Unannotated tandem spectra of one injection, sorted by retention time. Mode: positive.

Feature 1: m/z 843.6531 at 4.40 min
Mz = np.array([184.074, 185.076, 660.476, 674.442, 675.443, 807.571, 825.580])
rel = np.array([341, 44, 24, 26, 110, 280, 999])

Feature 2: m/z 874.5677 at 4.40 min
Mz = np.array([184.073, 648.423, 678.434, 812.507, 814.560, 816.581, 838.551, 856.565, 871.741, 874.574])
rel = np.array([120, 22, 8, 42, 17, 11, 9, 195, 7, 999])

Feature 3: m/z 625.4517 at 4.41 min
Mz = np.array([59.065, 59.071, 221.114, 368.338, 369.351, 383.331, 384.332, 552.230, 607.453, 608.292, 608.315, 608.421, 608.487, 625.456])
rel = np.array([47, 27, 32, 41, 68, 14, 98, 50, 105, 185, 132, 123, 53, 999])

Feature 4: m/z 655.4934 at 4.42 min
Mz = np.array([270.154, 287.122, 326.214, 369.347, 370.360, 383.324, 394.094, 494.383, 525.189, 526.176, 581.242, 581.271, 582.241, 637.482, 638.309, 638.373])
rel = np.array([24, 116, 62, 160, 153, 48, 29, 33, 22, 22, 47, 35, 375, 136, 999, 50])

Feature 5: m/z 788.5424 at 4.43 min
Mz = np.array([149.023, 184.074, 360.322, 367.333, 369.352, 381.252, 385.344, 398.348, 753.522, 753.570, 756.524, 756.551, 770.565, 788.542])
rel = np.array([13, 177, 25, 91, 54, 12, 15, 28, 56, 41, 16, 54, 482, 999])

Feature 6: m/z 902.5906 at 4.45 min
Mz = np.array([184.076, 341.302, 477.345, 495.245, 495.268, 536.320, 591.424, 625.522, 642.515, 661.470, 661.487, 676.439, 783.547, 783.590, 785.463, 801.576, 815.579, 824.564, 840.526, 843.513, 844.529, 844.567, 844.616, 866.528, 866.592, 867.592, 867.650, 872.021, 884.547, 884.591, 884.640, 885.526, 885.551, 885.571, 885.595, 902.579])
rel = np.array([40, 26, 18, 13, 47, 9, 9, 126, 13, 26, 11, 10, 22, 36, 25, 32, 22, 22, 11, 15, 9, 37, 24, 7, 17, 31, 15, 7, 19, 55, 8, 28, 40, 9, 11, 999])

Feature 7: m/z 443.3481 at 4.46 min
Mz = np.array([86.096, 121.096, 135.097, 149.062, 165.095, 172.981, 177.052, 177.061, 179.069, 217.112, 296.944, 339.003, 343.196, 357.016, 370.246, 425.330, 425.354, 425.378, 426.308, 426.329, 443.344])
rel = np.array([16, 6, 46, 34, 36, 7, 67, 25, 15, 17, 29, 58, 10, 32, 75, 35, 35, 23, 116, 35, 999])

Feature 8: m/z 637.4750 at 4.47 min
Mz = np.array([253.061, 269.113, 272.207, 277.100, 281.191, 337.017, 368.341, 383.333, 384.329, 385.355, 393.094, 397.350, 411.359, 507.166, 508.163, 508.189, 525.189, 564.234, 577.323, 577.377, 581.212, 581.239, 581.264, 619.423, 619.473, 620.295])
rel = np.array([27, 21, 59, 72, 29, 32, 25, 196, 48, 34, 34, 43, 29, 62, 97, 39, 59, 159, 31, 52, 59, 149, 21, 54, 43, 999])

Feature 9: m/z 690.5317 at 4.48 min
Mz = np.array([155.107, 197.133, 281.185, 313.276, 337.279, 339.290, 352.349, 353.230, 353.265, 357.183, 361.262, 367.335, 369.355, 373.242, 397.391, 399.262, 477.354, 489.354, 495.365, 503.374, 507.366, 515.371, 529.394, 545.417, 555.407, 557.417, 579.434, 619.461, 637.476, 637.909, 655.490, 673.450, 673.482, 673.505, 673.525, 690.526])
rel = np.array([24, 32, 30, 110, 41, 210, 30, 303, 40, 35, 34, 53, 72, 49, 28, 23, 32, 26, 51, 36, 31, 52, 32, 83, 85, 53, 33, 65, 765, 23, 398, 42, 54, 26, 30, 999])

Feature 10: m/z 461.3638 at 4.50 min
Mz = np.array([149.058, 165.053, 177.054, 179.069, 189.124, 191.105, 195.068, 205.083, 217.120, 219.098, 233.117, 271.179, 365.182, 401.254, 415.362, 425.335, 425.345, 443.352, 461.358])
rel = np.array([140, 21, 270, 118, 31, 23, 33, 24, 65, 39, 51, 32, 37, 31, 44, 37, 30, 999, 885])

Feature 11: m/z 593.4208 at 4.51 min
Mz = np.array([334.236, 369.348, 383.330, 383.373, 396.381, 576.472, 593.419])
rel = np.array([42, 24, 999, 23, 34, 38, 311])

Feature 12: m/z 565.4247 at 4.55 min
Mz = np.array([175.149, 184.074, 228.195, 228.224, 228.278, 369.354, 431.330, 547.429])
rel = np.array([131, 36, 999, 140, 40, 195, 82, 62])

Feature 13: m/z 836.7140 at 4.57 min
Mz = np.array([163.111, 184.073, 219.173, 220.180, 221.173, 279.159, 369.359, 383.331, 391.288, 411.382, 429.397, 443.192, 499.341, 499.367, 499.393, 526.280, 545.262, 583.351, 600.307, 651.314, 653.455, 653.493, 707.358, 707.388, 744.454, 763.430, 777.466, 780.544, 801.501, 801.567, 801.592, 818.573, 819.495, 819.525, 833.867, 836.717])
rel = np.array([68, 311, 133, 142, 50, 38, 79, 999, 162, 89, 57, 58, 54, 41, 61, 41, 64, 37, 37, 132, 155, 66, 65, 57, 58, 174, 412, 51, 99, 34, 60, 544, 393, 93, 79, 53])

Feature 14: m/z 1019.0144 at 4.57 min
Mz = np.array([343.351, 344.350, 681.683, 1019.017])
rel = np.array([50, 999, 856, 193])

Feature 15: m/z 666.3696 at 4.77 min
Mz = np.array([263.236, 313.274, 335.171, 337.273, 351.249, 369.355, 383.320, 433.157, 453.123, 491.375, 507.379, 509.183, 531.403, 565.251, 613.477, 621.309, 629.442, 631.424, 631.490, 666.362])
rel = np.array([13, 36, 22, 38, 23, 23, 24, 18, 20, 67, 12, 69, 120, 70, 154, 568, 11, 13, 80, 999])

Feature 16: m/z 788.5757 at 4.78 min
Mz = np.array([184.073, 369.350, 621.309, 770.566, 788.573])
rel = np.array([173, 21, 47, 999, 666])

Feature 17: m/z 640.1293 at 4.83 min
Mz = np.array([223.052, 224.056, 272.209, 279.115, 280.119, 335.178, 336.181, 337.184, 454.126, 455.129, 509.184, 510.188, 511.191, 566.250, 567.253, 622.313, 623.315])
rel = np.array([30, 24, 25, 28, 32, 26, 43, 32, 54, 60, 34, 169, 253, 87, 251, 129, 999])

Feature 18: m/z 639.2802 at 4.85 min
Mz = np.array([223.052, 224.055, 271.206, 272.209, 279.115, 280.118, 335.177, 336.181, 453.122, 454.126, 509.184, 510.187, 565.245, 566.250, 620.313, 621.308, 622.310])
rel = np.array([52, 27, 36, 45, 54, 46, 63, 79, 68, 96, 172, 333, 82, 361, 32, 72, 999])

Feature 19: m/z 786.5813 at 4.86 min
Mz = np.array([184.073, 185.077, 347.183, 365.193, 367.336, 369.352, 370.355, 383.210, 383.331, 384.337, 385.341, 621.315, 644.302, 715.513, 733.531, 751.548, 768.569, 769.550, 784.070, 786.576])
rel = np.array([144, 9, 12, 15, 96, 160, 15, 17, 59, 10, 14, 8, 11, 10, 24, 53, 342, 28, 10, 999])

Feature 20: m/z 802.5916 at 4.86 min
Mz = np.array([184.073, 369.350, 784.580, 802.589])
rel = np.array([166, 83, 999, 366])

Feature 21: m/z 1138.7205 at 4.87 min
Mz = np.array([509.184, 565.246, 621.307, 638.333, 1138.714])
rel = np.array([30, 51, 999, 562, 206])

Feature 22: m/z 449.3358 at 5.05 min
Mz = np.array([59.063, 119.026, 405.779, 408.359, 431.417, 449.334])
rel = np.array([919, 20, 27, 41, 56, 999])

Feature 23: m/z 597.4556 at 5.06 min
Mz = np.array([59.061, 81.073, 147.116, 196.100, 229.192, 369.351, 369.376, 370.359, 425.327, 537.397, 550.415, 580.437, 580.478])
rel = np.array([31, 165, 49, 114, 123, 999, 234, 235, 84, 687, 382, 588, 294])

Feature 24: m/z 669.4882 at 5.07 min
Mz = np.array([81.073, 133.103, 227.127, 227.139, 228.129, 277.216, 279.090, 301.132, 339.286, 340.293, 351.249, 352.253, 367.339, 369.351, 370.352, 437.361, 438.365, 462.384, 494.382, 494.404, 510.380, 510.398, 517.419, 518.402, 518.436, 533.421, 534.427, 551.440, 616.501, 616.549, 634.509, 651.462, 652.373, 652.415, 652.463])
rel = np.array([27, 23, 110, 59, 41, 33, 99, 26, 148, 178, 96, 133, 29, 48, 110, 94, 78, 97, 99, 78, 143, 34, 23, 23, 91, 35, 180, 35, 999, 25, 569, 25, 38, 38, 51])

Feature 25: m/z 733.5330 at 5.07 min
Mz = np.array([161.132, 175.154, 184.072, 184.088, 243.213, 273.270, 282.276, 315.190, 333.205, 347.184, 365.187, 367.333, 369.351, 370.349, 383.327, 413.264, 675.549, 697.521, 698.476, 698.508, 715.518, 715.540, 716.469, 716.533, 733.532])
rel = np.array([17, 9, 12, 12, 21, 18, 52, 16, 8, 12, 23, 6, 129, 17, 293, 13, 97, 54, 23, 35, 35, 44, 24, 35, 999])

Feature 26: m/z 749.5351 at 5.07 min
Mz = np.array([184.082, 301.290, 331.209, 343.012, 349.193, 366.174, 367.323, 367.340, 368.342, 369.345, 370.353, 381.202, 383.330, 384.342, 630.468, 689.308, 689.419, 689.464, 713.514, 713.593, 731.513, 731.537, 732.548, 749.537])
rel = np.array([29, 8, 37, 17, 21, 13, 31, 51, 9, 84, 13, 18, 390, 44, 17, 12, 30, 24, 70, 12, 12, 68, 71, 999])

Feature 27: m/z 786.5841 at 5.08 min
Mz = np.array([184.073, 185.074, 347.183, 365.193, 365.324, 367.336, 368.346, 369.351, 370.354, 379.213, 383.201, 383.331, 384.328, 385.340, 401.218, 715.523, 733.536, 751.543, 768.572, 769.563, 786.583])
rel = np.array([107, 16, 8, 20, 6, 76, 6, 137, 17, 7, 25, 22, 8, 7, 10, 13, 24, 60, 303, 14, 999])

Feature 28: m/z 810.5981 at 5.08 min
Mz = np.array([184.073, 792.585, 810.593])
rel = np.array([222, 871, 999])

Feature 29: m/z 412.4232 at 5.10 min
Mz = np.array([59.062, 88.116, 95.089, 133.099, 149.023, 184.073, 354.386, 377.190, 395.369, 395.389, 412.419])
rel = np.array([338, 112, 200, 59, 313, 46, 257, 265, 524, 999, 971])

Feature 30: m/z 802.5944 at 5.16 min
Mz = np.array([184.074, 784.580, 802.589])
rel = np.array([195, 999, 420])

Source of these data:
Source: Rattus norvegicus
Sample: time: 52 weeks of diet; method: reversed phase LC-QTOF; genotype: low capacity runner; material: plasma; feeding state: Fast; treatment: ad libitum feeding
Study: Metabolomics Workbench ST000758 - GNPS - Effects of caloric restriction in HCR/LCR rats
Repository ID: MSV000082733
